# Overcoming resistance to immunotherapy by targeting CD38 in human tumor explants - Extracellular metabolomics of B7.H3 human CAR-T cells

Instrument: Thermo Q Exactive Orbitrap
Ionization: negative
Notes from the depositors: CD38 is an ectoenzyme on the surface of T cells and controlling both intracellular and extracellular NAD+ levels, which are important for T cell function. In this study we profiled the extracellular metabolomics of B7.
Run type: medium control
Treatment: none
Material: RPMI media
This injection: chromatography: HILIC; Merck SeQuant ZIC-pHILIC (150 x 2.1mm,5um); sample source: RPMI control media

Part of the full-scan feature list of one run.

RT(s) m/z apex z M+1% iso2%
29 94.980 1.6e7 - - -
48 94.980 1.8e7 - - -
61 94.980 1.8e7 - - -
98 273.126 3.3e7 2 26 -
99 339.199 1.0e7 1 21 4
101 283.264 3.8e7 1 19 2
102 325.184 6.3e7 1 19 4
102 255.232 6.0e7 1 17 1
102 259.111 3.2e6 - - -
103 311.168 1.3e8 1 19 4
103 298.942 3.7e7 1 5 4
104 297.152 9.0e7 1 17 4
104 265.147 4.2e6 1 15 6
112 215.038 5.3e6 1 10 -
113 94.980 2.0e7 - - -
116 171.139 1.5e7 1 12 -
117 367.064 6.3e6 1 24 -
118 157.123 3.8e7 1 10 -
118 165.040 1.4e7 - - -
118 281.059 4.4e6 2 29 -
119 201.022 1.6e7 1 9 -
119 498.288 8.3e6 1 31 -
120 333.091 1.3e9 1 17 4
120 289.101 3.6e8 1 16 5
120 667.191 1.6e8 1 38 11
120 230.996 1.6e7 1 11 20
120 248.989 1.3e7 1 7 10
120 171.059 1.2e7 1 8 5
120 689.174 9.9e6 1 51 17
120 74.135 5.0e6 - - -
120 74.133 3.8e6 - - -
121 192.048 1.6e9 1 11 5
121 117.034 2.1e7 1 11 -
121 74.007 1.1e7 - - -
121 158.061 8.9e6 1 15 -
121 193.048 7.2e6 - - -
122 143.107 2.4e7 1 9 -
122 243.088 1.0e7 1 14 -
122 114.038 3.4e6 - - -
125 641.212 9.4e6 1 46 13
125 417.073 6.8e6 1 21 -
125 355.073 5.1e6 - - -
125 305.096 4.0e6 1 17 12
125 277.017 3.2e6 - - -
126 307.112 5.7e7 1 15 4
126 351.033 3.9e6 - - -
126 217.017 3.7e6 - - -
127 94.980 2.0e7 - - -
127 448.306 5.7e6 1 28 -
127 229.134 4.4e6 - - -
129 187.007 1.1e8 1 8 4
129 129.092 3.6e7 1 9 -
130 149.072 4.3e6 1 9 -
132 350.118 3.6e7 1 17 4
132 165.067 2.4e7 1 9 -
132 147.056 6.7e6 1 9 -
132 272.140 6.7e6 1 19 -
132 289.119 6.4e6 1 14 -
132 255.113 5.6e6 1 15 -
132 262.578 4.7e6 2 38 -
132 248.092 3.3e6 1 17 -
132 714.181 3.2e6 1 42 -
133 153.022 5.8e7 1 4 5
133 115.076 1.9e7 1 6 -
133 526.164 1.9e7 1 27 5
133 214.108 7.7e6 1 14 -
133 680.198 3.5e6 1 27 -
134 452.095 6.8e6 1 20 8
134 107.036 4.6e6 - - -
140 182.046 5.9e6 1 8 -
141 151.051 1.3e7 1 8 -
142 135.056 9.4e7 - - -
142 237.051 8.6e6 1 12 1
145 203.002 1.8e7 1 7 4
145 94.980 1.7e7 - - -
145 149.035 3.3e6 1 8 -
147 176.071 3.4e6 1 11 -
149 136.059 7.2e6 - - -
149 121.040 5.0e6 1 9 -
149 107.036 4.8e6 - - -
149 106.041 3.6e6 - - -
149 125.024 3.4e6 1 6 -
149 132.057 2.9e6 - - -
150 172.991 1.5e7 1 6 4
150 116.907 3.1e6 - - -
150 118.904 3.1e6 - - -
154 91.022 8.7e6 - - -
155 94.980 1.9e7 - - -
164 371.059 2.2e7 1 21 4
165 192.066 4.1e7 1 10 -
166 94.980 2.0e7 - - -
167 513.154 5.3e6 - - -
174 94.980 2.1e7 - - -
174 128.035 3.9e6 1 5 -
174 101.061 3.6e6 1 6 -
177 188.986 1.9e7 1 6 4
177 100.040 7.1e6 1 4 -
178 107.036 4.3e6 - - -
178 106.041 4.0e6 - - -
182 178.051 5.8e7 1 10 -
182 121.040 1.2e7 1 6 1
182 209.056 3.9e6 - - -
182 134.061 3.1e6 1 8 -
182 227.019 3.0e6 1 11 -
187 121.029 4.0e7 1 9 -
187 195.041 3.5e6 1 11 -
189 94.980 1.9e7 1 1 -
192 353.049 2.9e8 1 21 4
192 375.030 4.3e6 1 26 4
193 176.020 7.7e6 2 19 -
195 259.045 7.3e6 1 11 -
196 111.008 1.8e7 1 5 1
196 117.055 3.1e6 1 7 -
202 117.055 3.0e6 - - -
210 267.090 4.3e6 1 11 5
211 183.066 4.3e6 1 10 -
216 94.980 2.0e7 - - -
222 229.035 5.3e6 1 9 -
224 168.066 2.2e7 1 9 1
225 150.056 4.1e6 1 9 -
226 154.014 4.2e6 - - -
228 129.019 2.4e7 1 5 1
229 111.009 4.3e6 1 6 -
229 101.024 3.4e6 1 4 -
237 111.020 8.2e6 1 4 -
241 107.036 4.3e6 - - -
241 204.066 3.5e6 - - -
243 289.101 7.2e6 1 17 5
248 153.067 2.3e7 - - -
248 230.066 4.5e6 1 9 -
248 183.077 2.9e6 - - -
251 123.056 3.0e7 1 7 -
251 121.040 6.6e6 1 7 -
251 511.131 5.8e6 - - -
252 94.980 2.3e7 - - -
252 255.062 1.4e7 - - -
252 103.040 4.1e6 - - -
256 111.008 3.1e6 1 6 -
258 106.041 2.9e6 - - -
259 135.056 7.0e6 1 8 -
260 607.171 5.6e6 1 29 -
263 103.040 3.6e6 - - -
266 288.108 3.1e6 - - -
268 117.034 5.1e6 1 8 -
269 228.126 7.7e7 - - -
269 218.103 2.5e7 1 11 -
269 373.084 4.0e6 - - -
270 112.051 1.9e7 - - -
273 94.980 2.3e7 - - -
273 229.130 5.2e6 - - -
273 243.080 3.8e6 - - -
278 112.051 4.9e7 1 4 1
278 196.072 6.6e6 1 9 -
279 175.024 1.5e7 1 7 -
279 287.040 1.1e7 1 13 3
279 326.124 4.8e6 1 16 -
279 243.051 3.4e6 1 16 -
281 640.154 3.8e6 1 26 -
282 110.975 3.4e6 - - -
283 129.019 8.1e6 1 6 -
284 73.029 4.5e6 - - -
285 110.975 3.1e6 - - -
289 639.151 1.3e7 - - -
290 307.112 2.1e8 1 17 4
290 194.045 4.1e6 - - -
290 107.036 3.2e6 - - -
292 166.017 2.0e7 1 4 5
292 273.124 4.2e6 1 20 -
293 164.071 2.7e8 1 10 -
293 229.134 3.0e7 1 15 1
293 174.099 2.2e7 - - -
293 147.045 8.6e6 1 11 -
293 351.102 7.3e6 1 19 6
293 243.062 6.0e6 1 10 -
293 111.020 4.2e6 1 6 12
293 393.112 3.3e6 - - -
297 166.018 2.1e7 1 4 5
297 703.213 9.5e6 1 39 14
302 181.050 4.7e6 1 11 -
302 107.036 4.0e6 - - -
302 202.108 3.9e6 - - -
302 144.066 3.1e6 1 8 -
308 292.140 1.1e7 - - -
315 94.980 2.1e7 - - -
315 91.040 5.0e6 1 3 -
316 135.031 2.0e7 1 6 -
320 146.046 3.0e6 1 6 -
322 171.077 3.6e6 1 8 -
323 89.024 3.7e7 - - -
323 107.036 8.0e6 - - -
323 353.049 5.9e6 - - -
323 132.056 5.3e6 - - -
323 135.056 4.3e6 - - -
323 192.049 4.1e6 - - -
323 106.041 3.9e6 - - -
323 145.052 3.3e6 - - -
323 333.091 3.2e6 - - -
323 121.052 3.1e6 - - -
324 131.091 2.6e7 - - -
325 130.082 3.5e6 - - -
327 129.019 3.7e6 1 4 -
328 89.024 7.8e7 - - -
328 147.030 2.6e7 1 5 -
328 303.052 1.2e7 1 11 -
328 251.003 3.8e6 - - -
328 259.045 3.1e6 1 15 -
328 302.056 3.0e6 - - -
329 245.047 1.6e7 1 9 4
329 244.051 3.8e6 - - -
330 137.104 2.0e7 - - -
330 229.083 3.9e6 - - -
331 130.087 8.1e8 1 7 -
331 89.024 1.0e8 - - -
333 130.092 6.3e6 - - -
335 172.958 5.1e6 - - -
335 244.063 3.0e6 - - -
335 221.012 2.9e6 - - -
335 232.924 2.9e6 - - -
336 130.090 9.5e6 - - -
336 130.093 4.5e6 - - -
339 89.024 1.3e8 1 3 -
348 131.091 1.6e7 - - -
352 221.012 3.8e6 - - -
355 89.024 1.5e8 - - -
355 130.082 3.7e6 - - -
359 131.090 4.3e7 - - -
359 137.104 1.5e7 - - -
359 130.083 3.4e6 - - -
359 270.975 3.3e6 - - -
360 305.051 1.7e7 1 11 3
360 130.082 4.5e6 - - -
360 245.030 3.4e6 1 9 -
362 145.014 2.9e6 1 8 -
363 89.024 1.5e8 1 3 -
363 263.094 4.4e6 1 14 -
363 165.077 3.4e6 1 8 -
363 130.091 3.0e6 - - -
366 94.980 5.9e6 - - -
369 148.043 1.5e7 - - -
371 89.024 1.5e8 1 4 -
374 129.038 6.8e6 - - -
376 131.090 6.9e6 - - -
377 187.042 2.1e8 1 7 1
377 186.045 5.0e7 1 5 28
377 203.082 4.6e7 1 11 1
377 221.012 6.7e6 - - -
377 289.037 6.2e6 1 8 -
377 115.020 2.9e6 - - -
377 247.063 2.9e6 1 14 -
378 142.998 5.6e6 - - -
378 129.019 3.2e6 1 8 -
379 320.062 1.0e7 1 15 3
380 302.051 5.8e6 1 16 3
382 89.024 1.6e8 - - -
382 148.043 4.1e7 1 5 4
384 129.038 8.7e6 - - -
384 154.057 4.0e6 - - -
385 89.024 1.5e8 - - -
387 219.068 1.8e7 1 7 2
387 218.071 4.1e6 1 11 30
390 90.028 4.7e6 - - -
390 121.050 2.9e6 1 5 -
392 181.071 3.7e6 1 6 -
393 89.024 1.2e8 - - -
394 254.015 4.5e6 1 8 -
399 129.039 5.6e6 - - -
409 243.062 3.3e6 1 13 -
420 146.966 4.9e6 - - -
424 213.013 4.4e6 1 5 -
426 129.038 5.6e7 1 4 2
426 278.124 3.4e6 1 12 -
427 279.059 1.3e7 1 16 -
427 320.062 4.6e6 1 13 -
427 302.051 3.1e6 1 13 -
428 128.035 2.0e9 1 6 1
428 173.009 1.0e8 1 6 1
428 257.077 2.8e7 1 12 -
428 147.030 1.5e7 - - -
428 239.059 1.3e7 1 7 -
428 111.008 7.6e6 1 6 -
428 129.032 6.4e6 1 6 -
428 323.062 5.3e6 1 11 -
428 153.067 3.9e6 - - -
429 231.051 3.2e6 - - -
430 189.040 3.3e7 1 8 -
430 124.991 2.0e7 - - -
430 122.085 9.6e6 - - -
430 101.024 6.2e6 1 5 -
430 119.035 5.0e6 - - -
430 87.009 3.7e6 - - -
430 187.024 3.5e6 1 13 -
431 136.040 7.4e6 1 8 -
431 172.025 5.5e6 - - -
431 114.056 5.3e6 - - -
433 150.017 6.0e6 - - -
433 159.010 4.1e6 - - -
433 94.980 3.6e6 - - -
434 116.071 3.0e8 1 0 -
434 117.075 1.7e7 1 2 -
434 122.085 1.2e7 - - -
434 200.020 3.2e6 - - -
435 175.024 5.1e6 1 7 -
435 275.040 2.9e6 - - -
436 89.024 2.1e7 - - -
436 75.009 6.7e6 - - -
436 276.108 4.6e6 1 12 -
436 254.015 3.2e6 - - -
436 120.070 3.0e6 - - -
437 86.025 3.5e6 - - -
438 151.026 3.9e7 1 5 1
438 130.087 1.6e7 - - -
439 117.075 9.5e6 - - -
442 233.030 1.7e7 1 10 2
442 115.003 8.5e6 1 4 2
443 114.056 1.8e8 1 0 -
443 115.059 1.0e7 1 7 -
443 120.070 9.0e6 - - -
443 126.905 5.2e6 - - -
444 181.025 1.9e7 1 8 -
445 191.019 1.6e7 1 7 -
445 129.019 1.1e7 1 5 -
446 294.993 4.9e6 1 5 3
447 89.024 1.6e7 - - -
449 372.971 3.3e6 1 13 -
450 89.024 1.9e7 - - -
451 255.062 6.2e6 1 10 2
451 172.958 4.4e6 - - -
451 245.077 3.2e6 1 10 -
453 305.051 1.1e7 1 13 2
453 151.061 7.0e6 1 5 28
454 421.115 5.3e6 1 17 4
454 215.019 3.3e6 1 9 -
455 261.061 5.1e7 1 11 2
455 171.030 8.8e6 1 8 -
455 342.119 4.5e6 1 18 -
455 202.048 4.4e6 1 12 -
455 365.035 4.3e6 1 14 -
457 180.066 1.6e8 1 10 -
457 190.094 1.2e7 - - -
457 383.122 5.3e6 1 20 3
457 443.012 3.3e6 1 23 6
458 265.073 5.3e6 1 9 -
461 94.980 1.9e7 - - -
461 375.074 6.5e6 1 14 -
461 214.035 4.0e6 1 9 -
462 105.019 1.5e7 1 3 1
462 219.031 6.8e6 1 7 -
473 449.110 5.8e6 1 16 4
475 293.068 5.1e7 1 10 2
475 292.072 1.3e7 - - -
477 283.029 8.8e6 1 4 -
477 469.100 7.0e6 1 19 -
479 101.024 6.8e6 - - -
480 89.024 2.2e7 - - -
480 378.085 4.7e6 1 15 -
481 367.105 2.4e8 1 13 3
481 366.109 6.1e7 - - -
481 190.035 3.1e7 1 7 -
481 370.099 1.4e7 1 13 4
482 130.014 2.0e7 - - -
482 179.056 9.1e6 - - -
482 555.155 8.4e6 1 24 6
482 379.069 6.0e6 1 14 -
482 554.159 4.2e6 - - -
483 89.024 2.3e7 - - -
483 94.980 2.3e7 - - -
483 113.024 1.1e7 1 5 5
483 101.024 7.8e6 1 3 -
483 71.014 5.0e6 1 5 -
483 173.093 4.0e6 1 7 -
483 143.035 3.7e6 1 9 -
484 161.045 1.1e7 1 8 -
484 493.100 5.5e6 1 22 7
485 127.003 8.6e7 1 6 1
485 170.993 6.4e7 1 7 1
485 323.079 3.0e7 1 11 3
485 322.083 7.1e6 - - -
487 116.071 5.7e6 - - -
488 327.047 3.3e6 1 17 5
489 361.058 3.3e6 1 12 -
492 351.074 3.7e7 1 12 3
492 350.078 9.3e6 - - -
497 116.071 4.2e6 - - -
497 369.121 3.0e6 1 12 -
498 290.088 2.5e7 1 12 2
499 164.038 1.1e7 - - -
499 157.036 4.6e6 1 5 3
500 353.089 3.2e7 1 12 3
502 325.094 2.7e7 1 12 2
502 352.093 8.0e6 - - -
502 324.098 6.6e6 - - -
502 371.136 5.3e6 1 18 -
504 181.071 7.3e7 1 7 1
504 260.997 5.7e6 1 9 102
504 78.919 4.7e6 - - -
505 201.051 7.1e6 1 8 29
505 80.917 4.7e6 - - -
506 285.045 5.1e6 1 6 -
506 219.045 3.6e6 - - -
507 173.009 2.1e7 - - -
